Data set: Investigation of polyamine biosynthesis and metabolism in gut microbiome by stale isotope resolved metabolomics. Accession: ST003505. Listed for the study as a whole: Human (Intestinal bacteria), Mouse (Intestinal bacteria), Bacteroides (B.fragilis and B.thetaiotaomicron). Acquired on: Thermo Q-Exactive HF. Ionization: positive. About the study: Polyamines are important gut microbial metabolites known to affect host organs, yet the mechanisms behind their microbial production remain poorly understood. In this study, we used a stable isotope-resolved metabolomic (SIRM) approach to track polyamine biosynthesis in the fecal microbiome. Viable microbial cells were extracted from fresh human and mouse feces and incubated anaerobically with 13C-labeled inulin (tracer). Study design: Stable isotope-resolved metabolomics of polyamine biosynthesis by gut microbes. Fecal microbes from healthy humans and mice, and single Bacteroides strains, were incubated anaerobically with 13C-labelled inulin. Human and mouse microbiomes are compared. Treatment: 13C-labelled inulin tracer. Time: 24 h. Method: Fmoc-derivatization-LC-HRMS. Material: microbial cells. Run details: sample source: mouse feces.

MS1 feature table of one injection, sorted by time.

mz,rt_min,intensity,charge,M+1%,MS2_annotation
370.1279,8.60,9.5e8,1,22,
179.0853,8.60,6.7e8,1,15,
115.0391,8.60,6.0e8,1,5,C5H7O3+
192.0500,8.60,2.1e8,1,7,C6H10NO6+
387.1543,8.60,1.2e8,1,20,C20H23N2O6+
148.0602,8.60,8.9e7,1,5,C5H10NO4+
326.1381,8.60,4.3e7,1,24,C19H20NO4+
116.0343,8.60,4.1e7,1,4,
178.0775,8.60,2.0e7,1,18,
87.0446,8.61,2.2e7,1,5,
739.2483,8.61,9.6e6,1,40,
116.0343,8.63,3.5e7,-,-,
101.0600,8.65,4.9e6,-,-,
87.0445,8.67,1.3e7,-,-,
107.0494,8.69,1.1e7,-,-,
99.0807,8.71,6.7e6,-,-,
195.0802,8.71,6.5e6,1,21,C14H11O+
101.0600,8.72,4.9e6,-,-,
107.0494,8.76,1.1e7,-,-,
101.0601,8.76,5.4e6,-,-,
101.0600,8.80,4.9e6,-,-,
372.1257,8.82,1.1e7,1,22,
150.0582,8.82,6.4e6,1,5,
99.0808,8.86,7.0e6,-,-,
416.2143,8.90,1.5e7,-,-,
460.2687,8.90,6.0e6,-,-,
432.2375,8.91,1.6e7,1,27,
119.0857,8.91,5.3e6,-,-,
415.2110,8.92,5.4e7,-,-,
194.1174,8.92,1.4e7,1,11,
437.1928,8.92,5.2e6,1,25,
116.0707,8.93,4.6e6,1,6,C5H10NO2+
118.0864,8.95,1.3e7,-,-,
340.1538,8.95,1.1e7,-,-,
116.0707,8.95,5.2e6,1,5,C5H10NO2+
179.0853,8.96,7.9e7,1,15,
362.1356,8.96,6.0e6,1,23,C20H21NNaO4+
162.0759,8.96,5.5e6,-,-,
326.1382,8.97,1.7e7,1,22,
104.0709,8.97,8.2e6,-,-,
